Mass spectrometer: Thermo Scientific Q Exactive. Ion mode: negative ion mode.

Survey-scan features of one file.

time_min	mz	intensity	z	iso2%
2.50	278.152	3.2e4	-	-
2.50	120.041	2.7e4	-	-
2.50	303.997	2.6e4	-	-
2.51	223.029	2.1e5	-	-
2.51	171.889	1.5e5	-	-
2.51	97.965	1.4e5	-	-
2.51	276.978	8.0e4	-	-
2.51	108.902	5.8e4	-	-
2.51	175.001	4.6e4	-	-
2.51	197.858	3.7e4	-	-
2.51	204.825	3.3e4	-	-
2.51	262.784	2.9e4	-	-
2.52	166.835	2.6e5	-	-
2.52	164.838	2.4e5	-	-
2.52	128.999	2.3e5	-	-
2.52	166.836	2.2e5	-	-
2.52	330.919	1.8e5	1	53
2.52	168.832	1.2e5	-	-
2.52	227.023	5.9e4	-	-
2.52	329.922	4.6e4	-	-
2.52	258.921	4.5e4	-	-
2.52	154.881	4.3e4	-	-
2.52	220.971	4.2e4	-	-
2.52	183.999	3.1e4	-	-
2.53	144.870	2.6e5	-	-
2.53	96.922	1.8e5	-	-
2.53	130.996	1.4e5	-	-
2.53	252.941	9.8e4	-	-
2.53	165.837	8.8e4	-	-
2.53	148.864	7.8e4	-	-
2.54	128.892	2.7e5	1	106
2.54	146.867	2.4e5	-	-
2.54	257.819	8.3e4	-	-
2.54	78.959	3.7e4	-	-
2.54	288.008	3.6e4	-	-
2.54	200.931	3.4e4	-	-
2.54	198.934	3.2e4	-	-
2.54	105.955	3.1e4	-	-
2.54	182.851	3.0e4	-	-
2.55	132.886	8.6e4	-	-
2.55	194.906	6.5e4	-	-
2.56	255.822	9.0e4	-	-
2.56	132.946	8.5e4	-	-
2.56	160.935	4.5e4	-	-
2.56	136.863	3.9e4	-	-
2.57	159.905	2.6e5	-	-
2.57	180.859	3.0e4	-	-
2.61	174.964	8.3e4	-	-
2.61	141.071	3.7e4	-	-
2.64	208.934	8.6e4	-	-
2.64	210.931	4.1e4	-	-
2.70	192.958	1.1e5	-	-
2.72	119.076	1.1e5	-	-
2.72	170.911	3.2e4	-	-
2.74	119.077	9.7e4	-	-
2.74	118.994	7.8e4	-	-
2.74	168.914	4.5e4	-	-
2.76	135.045	5.6e4	-	-
2.77	198.954	1.9e5	-	-
2.77	197.958	4.7e4	-	-
2.77	258.921	3.7e4	-	-
2.81	70.926	4.3e4	-	-
2.81	72.923	3.4e4	-	-
2.83	496.993	5.0e4	-	-
2.83	598.493	3.4e4	-	-
2.83	543.492	3.1e4	-	-
2.83	143.970	3.0e4	-	-
2.84	460.992	2.5e5	1	-
2.84	411.983	1.1e5	-	-
2.84	156.043	1.0e5	-	-
2.84	490.489	9.8e4	-	-
2.84	499.656	8.4e4	-	-
2.84	497.659	7.8e4	-	-
2.84	176.952	6.5e4	-	-
2.84	118.994	6.4e4	-	-
2.84	435.489	6.0e4	-	-
2.84	838.006	5.7e4	1	76
2.84	623.996	4.5e4	1	43
2.84	434.491	4.4e4	-	-
2.84	70.927	4.1e4	-	-
2.84	785.002	3.9e4	1	-
2.84	444.655	3.1e4	-	-
2.84	800.673	3.0e4	-	-
2.84	621.999	3.0e4	-	-
2.84	693.335	2.9e4	-	-
2.84	329.981	2.8e4	-	-
2.84	838.671	2.6e4	3	-
2.86	331.480	2.6e5	-	-
2.86	146.967	1.2e5	-	-
2.86	332.478	1.1e5	-	-
2.86	489.491	1.0e5	-	-
2.86	500.322	7.8e4	-	-
2.86	178.949	7.7e4	-	-
2.86	458.995	7.3e4	1	-
2.86	326.487	6.0e4	-	-
2.86	428.320	5.8e4	-	-
2.86	302.981	5.4e4	-	-
2.86	695.333	4.8e4	-	-
2.86	385.482	3.9e4	-	-
2.86	158.040	3.7e4	-	-
2.86	275.481	3.6e4	-	-
2.86	196.973	3.5e4	-	-
2.86	359.979	3.4e4	-	-
2.86	544.491	3.2e4	-	-
2.86	258.975	3.1e4	-	-
2.86	413.980	3.0e4	-	-
2.86	300.984	2.7e4	-	-
2.86	128.952	2.7e4	-	-
2.87	327.486	2.5e5	-	-
2.87	299.986	2.4e5	-	-
2.87	357.982	1.9e5	-	-
2.87	127.943	1.7e5	-	-
2.87	110.917	1.3e5	-	-
2.87	515.992	1.2e5	1	84
2.87	466.983	1.2e5	-	-
2.87	383.485	1.0e5	-	-
2.87	498.990	1.0e5	-	-
2.87	408.988	7.5e4	-	-
2.87	381.488	7.4e4	-	-
2.87	491.488	7.2e4	-	-
2.87	436.488	6.8e4	-	-
2.87	384.483	6.7e4	-	-
2.87	426.988	5.3e4	-	-
2.87	492.486	4.7e4	1	-
2.87	333.477	4.2e4	-	-
2.87	597.494	4.0e4	-	-
2.87	276.479	3.9e4	-	-
2.87	622.998	3.7e4	-	-
2.87	445.987	3.4e4	-	-
2.87	380.489	3.3e4	-	-
2.87	695.999	3.2e4	-	-
2.87	468.980	3.1e4	-	-
2.87	496.328	3.0e4	-	-
2.87	569.994	2.8e4	-	-
2.87	553.324	2.8e4	-	-
2.87	141.973	2.8e4	-	-
2.87	785.667	2.8e4	-	-
2.87	194.976	2.7e4	-	-
2.88	91.967	2.3e5	-	-
2.88	409.986	1.8e5	1	-
2.88	305.977	1.6e5	-	-
2.88	96.988	1.6e5	-	-
2.88	358.980	1.4e5	-	-
2.88	353.988	1.2e5	-	-
2.88	498.325	1.0e5	-	-
2.88	382.486	9.9e4	-	-
2.88	252.973	9.0e4	-	-
2.88	488.492	8.8e4	-	-
2.88	437.486	7.3e4	-	-
2.88	352.989	6.0e4	-	-
2.88	465.984	5.2e4	-	-
2.88	836.009	5.0e4	1	-
2.88	694.667	4.7e4	-	-
2.88	487.494	4.7e4	-	-
2.88	438.485	4.4e4	-	-
2.88	426.323	4.2e4	-	-
2.88	180.947	4.0e4	-	-
2.88	596.496	3.7e4	-	-
2.88	445.322	3.6e4	-	-
2.88	783.006	3.5e4	-	-
2.88	694.002	3.2e4	-	-
2.88	551.993	3.2e4	-	-
2.88	307.974	3.1e4	-	-
2.88	542.495	3.1e4	-	-
2.88	405.992	3.0e4	-	-
2.88	231.953	2.9e4	-	-
2.88	360.977	2.8e4	-	-
2.88	201.967	2.8e4	-	-
2.88	428.985	2.7e4	-	-
2.89	407.989	1.3e5	-	-
2.89	144.067	9.5e4	-	-
2.89	513.995	6.4e4	1	-
2.89	427.654	6.1e4	-	-
2.89	519.986	5.5e4	-	-
2.89	500.987	4.7e4	-	-
2.89	116.004	4.4e4	-	-
2.89	125.001	3.4e4	-	-
2.89	164.012	3.0e4	-	-
2.89	836.674	2.9e4	3	-
2.89	443.990	2.8e4	-	-
2.89	425.657	2.6e4	-	-
2.90	365.246	3.4e4	-	-
2.90	595.497	3.1e4	-	-
2.90	118.001	2.9e4	-	-
2.91	131.035	8.5e4	-	-
2.93	130.957	2.2e5	-	-
2.93	166.016	5.8e4	-	-
2.94	105.019	1.5e5	-	-
2.94	144.030	1.4e5	-	-
2.95	158.082	1.2e5	-	-
2.95	132.954	8.7e4	-	-
2.96	102.020	8.8e4	-	-
2.96	100.040	5.0e4	-	-
2.97	119.076	1.1e5	-	-
2.97	194.955	3.3e4	-	-
2.98	116.035	1.8e5	-	-
2.99	118.993	1.3e5	-	-
2.99	135.045	9.7e4	-	-
2.99	96.962	5.1e4	-	-
3.00	208.934	6.9e4	-	-
3.01	118.970	1.3e5	-	-
3.01	210.931	4.7e4	-	-
3.02	126.905	6.2e4	-	-
3.02	141.070	4.7e4	-	-
3.03	118.994	1.5e5	-	-
3.03	165.020	1.0e5	-	-
3.03	160.935	5.1e4	-	-
3.03	201.113	3.1e4	-	-
3.03	136.863	3.0e4	-	-
3.04	217.111	4.7e4	-	-
3.04	172.098	4.2e4	-	-
3.04	176.961	3.4e4	-	-
3.05	148.864	6.8e4	-	-
3.05	140.964	5.9e4	-	-
3.05	131.091	3.7e4	-	-
3.05	78.959	3.5e4	-	-
3.05	180.859	3.5e4	-	-
3.06	159.905	2.1e5	-	-
3.06	132.946	1.0e5	-	-
3.06	257.819	8.8e4	-	-
3.07	134.943	3.1e4	-	-
3.07	257.240	2.8e4	-	-
3.08	204.825	3.7e4	-	-
3.08	259.816	3.1e4	-	-
3.09	130.996	1.3e5	-	-
3.09	96.962	1.1e5	-	-
3.09	194.906	5.8e4	-	-
3.09	258.921	4.2e4	-	-
3.09	76.012	4.0e4	-	-
3.09	220.971	3.9e4	-	-
3.09	279.960	3.2e4	-	-
3.09	91.030	2.7e4	-	-
3.09	127.051	2.7e4	-	-
3.10	166.835	2.8e5	-	-
3.10	166.836	2.0e5	-	-
3.10	128.999	1.8e5	-	-
3.10	96.922	1.7e5	-	-
3.10	163.840	9.8e4	-	-
3.10	254.938	4.1e4	-	-
3.10	201.983	3.8e4	-	-
3.10	183.999	3.1e4	-	-
3.10	224.007	3.0e4	-	-
3.10	262.784	2.7e4	-	-
3.11	164.838	2.4e5	-	-
3.11	210.046	2.2e5	-	-
3.11	223.029	1.5e5	-	-
3.11	158.847	1.1e5	-	-
3.11	165.837	9.9e4	-	-
3.11	168.832	9.8e4	-	-
3.11	276.978	9.4e4	-	-
3.11	141.071	8.1e4	-	-
3.11	106.024	5.0e4	-	-
3.11	99.962	4.8e4	-	-
3.11	329.922	4.7e4	-	-
3.11	138.890	4.3e4	-	-
3.11	197.897	3.9e4	-	-
3.11	188.955	3.4e4	-	-
3.11	167.834	3.3e4	-	-
3.11	99.020	3.2e4	-	-
3.12	124.984	2.6e5	-	-
3.12	132.900	2.2e5	-	-
3.12	137.892	1.8e5	-	-
3.12	225.026	1.5e5	-	-
3.12	171.889	1.4e5	-	-
3.12	97.965	1.4e5	-	-
3.12	191.857	1.3e5	-	-
3.12	200.023	8.0e4	-	-
3.12	227.023	5.9e4	-	-
3.12	212.943	5.9e4	-	-
3.12	183.927	5.3e4	-	-
3.12	276.931	5.1e4	-	-
3.12	268.801	4.6e4	-	-
3.12	278.975	3.3e4	-	-
3.12	303.997	3.3e4	-	-
3.12	270.798	3.2e4	-	-
3.12	154.928	3.2e4	-	-
3.12	329.152	3.1e4	-	-
3.12	269.989	2.8e4	-	-
3.12	171.077	2.7e4	-	-
3.13	330.919	1.6e5	1	48
3.13	173.004	1.4e5	-	-
3.13	154.869	1.2e5	-	-
3.13	195.723	3.9e4	-	-
3.13	154.881	3.9e4	-	-
3.13	137.945	3.4e4	-	-
3.13	244.916	3.1e4	-	-
3.14	172.842	2.7e5	-	-
3.14	150.886	1.4e5	-	-
3.14	196.811	1.3e5	-	-
3.14	193.854	1.3e5	-	-
3.14	125.900	1.2e5	-	-
3.14	157.862	1.1e5	-	-
3.14	213.951	1.1e5	-	-
3.14	156.018	8.9e4	-	-
3.14	156.866	8.2e4	-	-
3.14	164.964	8.0e4	-	-
3.14	127.040	6.9e4	-	-
3.14	157.976	6.8e4	-	-
3.14	210.842	6.4e4	-	-
3.14	151.874	5.8e4	-	-
3.14	234.158	4.2e4	-	-
3.14	246.913	3.8e4	-	-
3.14	110.899	3.7e4	-	-
3.14	173.842	3.6e4	-	-
3.14	111.009	3.4e4	-	-
3.14	160.061	3.4e4	-	-
3.14	282.984	3.2e4	-	-
3.14	128.072	3.1e4	-	-
3.14	215.129	3.0e4	-	-
3.14	112.015	2.7e4	-	-
3.15	123.902	2.6e5	-	-
3.15	143.071	1.7e5	-	-
3.15	119.077	1.7e5	-	-
3.15	118.994	1.6e5	-	-
3.15	152.884	1.4e5	-	-
3.15	125.899	9.6e4	-	-
3.15	176.836	9.5e4	-	-
3.15	140.964	9.2e4	-	-
3.15	130.992	7.7e4	-	-
3.15	91.030	4.3e4	-	-
3.15	177.040	4.3e4	-	-
3.15	163.955	4.1e4	-	-
3.15	182.851	3.9e4	-	-
3.15	340.943	3.2e4	-	-
3.15	288.007	3.1e4	-	-
3.15	151.051	3.1e4	-	-
3.15	187.061	2.7e4	-	-
3.16	132.868	2.2e5	-	-
3.16	183.004	1.0e5	-	-
3.16	167.837	9.4e4	-	-
3.16	173.885	8.9e4	-	-
3.16	206.974	7.1e4	-	-
3.16	171.831	3.8e4	-	-
3.16	211.847	3.7e4	-	-
3.16	213.880	3.4e4	-	-
3.16	186.103	3.3e4	-	-
3.16	212.839	3.2e4	-	-
3.16	134.025	3.0e4	-	-
3.16	126.031	2.6e4	-	-
3.17	250.048	1.0e5	-	-
3.17	202.026	5.9e4	-	-
3.17	208.845	5.3e4	-	-
3.17	110.926	4.7e4	-	-
3.17	129.005	3.7e4	-	-
3.17	243.009	3.2e4	-	-
3.17	140.035	3.2e4	-	-
3.18	210.046	2.2e5	-	-
3.18	126.904	9.5e4	-	-
3.18	169.087	9.5e4	-	-
3.18	152.936	5.3e4	-	-
3.18	166.833	5.1e4	-	-
3.18	158.015	4.1e4	-	-
3.18	111.045	2.8e4	-	-
3.19	209.850	2.2e5	-	-
3.19	177.905	1.1e5	-	-
3.19	99.926	9.3e4	-	-
3.19	169.833	8.8e4	-	-
3.19	314.946	7.7e4	-	-
3.19	200.805	6.9e4	-	-
3.19	252.045	6.1e4	-	-
3.19	92.011	4.1e4	-	-
3.19	357.938	3.1e4	-	-
3.19	113.989	3.1e4	-	-
3.19	124.004	3.1e4	-	-
3.19	120.041	2.9e4	-	-
3.19	186.113	2.8e4	-	-
3.19	266.804	2.8e4	-	-
3.20	389.291	1.6e5	-	-
3.20	143.868	1.1e5	-	-
3.20	198.907	9.9e4	-	-
3.20	134.866	9.0e4	-	-
3.20	94.030	7.8e4	-	-
3.20	128.901	7.4e4	-	-
3.20	136.863	6.0e4	-	-
3.20	203.799	5.3e4	-	-
3.20	127.897	4.2e4	-	-
3.20	145.864	4.2e4	-	-
3.20	148.063	3.1e4	-	-
3.20	200.904	3.1e4	-	-
3.20	310.003	3.0e4	-	-
3.20	156.067	3.0e4	-	-
3.20	273.932	2.8e4	-	-
3.20	356.171	2.7e4	-	-
3.21	163.040	2.9e4	-	-
3.21	271.935	2.9e4	-	-
3.22	106.041	2.2e5	-	-
3.22	220.873	7.4e4	-	-
3.22	145.865	7.2e4	-	-
3.22	154.934	3.4e4	-	-
3.22	107.036	2.9e4	-	-
3.23	212.887	4.9e4	-	-
3.23	88.015	3.7e4	-	-
3.23	155.919	3.1e4	-	-
3.23	293.823	3.1e4	-	-
3.23	170.911	3.0e4	-	-
3.23	170.887	2.8e4	-	-
3.24	218.875	1.6e5	-	-
3.24	141.868	1.1e5	-	-
3.24	179.902	7.6e4	-	-
3.24	295.820	5.5e4	-	-
